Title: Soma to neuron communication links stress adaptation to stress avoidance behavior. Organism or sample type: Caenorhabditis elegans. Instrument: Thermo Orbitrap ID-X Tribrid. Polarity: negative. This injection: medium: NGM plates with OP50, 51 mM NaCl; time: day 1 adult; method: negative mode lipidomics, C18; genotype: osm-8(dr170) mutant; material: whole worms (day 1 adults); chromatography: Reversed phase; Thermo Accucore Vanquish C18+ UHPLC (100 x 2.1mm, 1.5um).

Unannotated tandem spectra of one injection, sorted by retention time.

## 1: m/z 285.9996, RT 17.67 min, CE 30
59.014:100
107.108:23
129.066:22

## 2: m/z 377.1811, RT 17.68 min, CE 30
57.035:73
59.014:100
79.032:54
91.033:59
145.053:59
240.020:58

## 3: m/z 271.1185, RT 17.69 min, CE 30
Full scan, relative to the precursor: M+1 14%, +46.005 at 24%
59.014:54
79.983:32
82.917:37
87.009:70
104.966:39
105.101:32
183.104:41
212.163:37
224.794:32
229.930:31
250.748:39
266.044:34
271.121:100

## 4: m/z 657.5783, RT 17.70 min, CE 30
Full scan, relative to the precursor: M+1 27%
80.782:87
268.608:92
381.120:89
397.202:93
485.212:100

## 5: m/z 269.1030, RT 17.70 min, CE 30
66.005:100

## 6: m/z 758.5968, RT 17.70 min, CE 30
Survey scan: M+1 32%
121.030:24
183.198:10
281.249:21
281.819:10
282.251:19
295.265:52
296.268:16
309.279:75
310.284:100
311.249:9
311.284:46
636.593:16
758.606:46

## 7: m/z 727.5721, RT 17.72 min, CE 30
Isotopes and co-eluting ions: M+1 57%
121.029:100
189.908:12
255.234:43
281.250:38
283.263:20
383.354:13
668.616:57

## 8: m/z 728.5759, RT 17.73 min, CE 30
121.029:100
279.233:3
281.248:14
383.351:3
426.397:4
525.459:3
668.620:30
728.569:3

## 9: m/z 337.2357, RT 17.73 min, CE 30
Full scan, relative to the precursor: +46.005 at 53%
59.014:25
137.022:21
231.000:18
255.232:100

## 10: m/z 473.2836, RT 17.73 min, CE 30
59.014:52
415.460:12
473.281:100

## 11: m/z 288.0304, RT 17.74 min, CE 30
59.014:100
90.004:1
185.963:5
186.963:2
203.973:10
227.973:16
228.980:4
229.992:1

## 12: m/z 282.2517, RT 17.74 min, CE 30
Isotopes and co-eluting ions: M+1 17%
54.174:8
75.323:6
115.182:9
121.294:7
134.633:8
201.026:12
282.252:100

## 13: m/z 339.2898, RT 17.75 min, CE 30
98.962:23
149.044:21
287.716:17
339.288:100

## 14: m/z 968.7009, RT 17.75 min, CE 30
141.017:100
386.377:74
646.617:74

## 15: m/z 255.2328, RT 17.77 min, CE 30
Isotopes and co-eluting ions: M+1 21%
173.045:1
255.233:100

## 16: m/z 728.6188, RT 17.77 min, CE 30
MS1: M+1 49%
89.025:2
91.004:1
121.029:100
122.033:3
195.995:1
279.236:1
281.250:7
668.622:4

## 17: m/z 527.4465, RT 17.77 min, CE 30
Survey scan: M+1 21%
61.988:8
121.029:7
163.082:5
416.819:5
527.448:100

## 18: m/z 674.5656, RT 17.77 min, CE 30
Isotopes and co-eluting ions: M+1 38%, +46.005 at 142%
160.110:45
395.133:48
609.427:53
636.596:100

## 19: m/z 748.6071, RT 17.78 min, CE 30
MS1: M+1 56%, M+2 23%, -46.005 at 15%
83.931:9
117.676:11
141.017:100
157.047:12

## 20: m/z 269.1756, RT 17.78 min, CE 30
59.014:77
269.178:100

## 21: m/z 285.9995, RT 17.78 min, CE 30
59.014:100
98.044:17

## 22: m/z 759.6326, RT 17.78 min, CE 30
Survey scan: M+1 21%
121.029:100
122.033:16
261.190:6
295.262:5
535.829:6
636.594:16
637.596:68

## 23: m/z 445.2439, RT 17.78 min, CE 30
59.014:100
63.352:29
67.488:37

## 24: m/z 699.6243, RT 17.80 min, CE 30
158.974:6
163.124:4
211.760:5
253.217:5
397.385:8
409.389:6
621.594:5
638.599:9
639.607:100

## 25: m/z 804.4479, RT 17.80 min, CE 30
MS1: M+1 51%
153.994:33
192.839:37
281.249:100
426.417:36

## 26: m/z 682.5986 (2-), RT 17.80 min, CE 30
256.765:11
340.428:11
457.440:10
622.581:20
636.591:100
637.596:16
1293.858:12

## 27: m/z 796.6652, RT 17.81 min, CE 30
84.012:2
97.066:6
100.870:1
100.933:100
101.024:3
101.934:5
115.921:2
123.949:1
158.975:72
159.067:5
159.977:4
191.089:2
238.936:2
308.160:1
495.820:1
508.559:2

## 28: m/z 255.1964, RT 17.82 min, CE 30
173.045:13
255.197:100

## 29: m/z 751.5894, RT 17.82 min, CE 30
81.344:12
94.693:10
112.985:100
149.485:11
304.020:11
414.647:10

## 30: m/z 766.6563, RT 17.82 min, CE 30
100.933:100
115.921:6
129.055:6
158.975:56
159.977:6
636.595:4
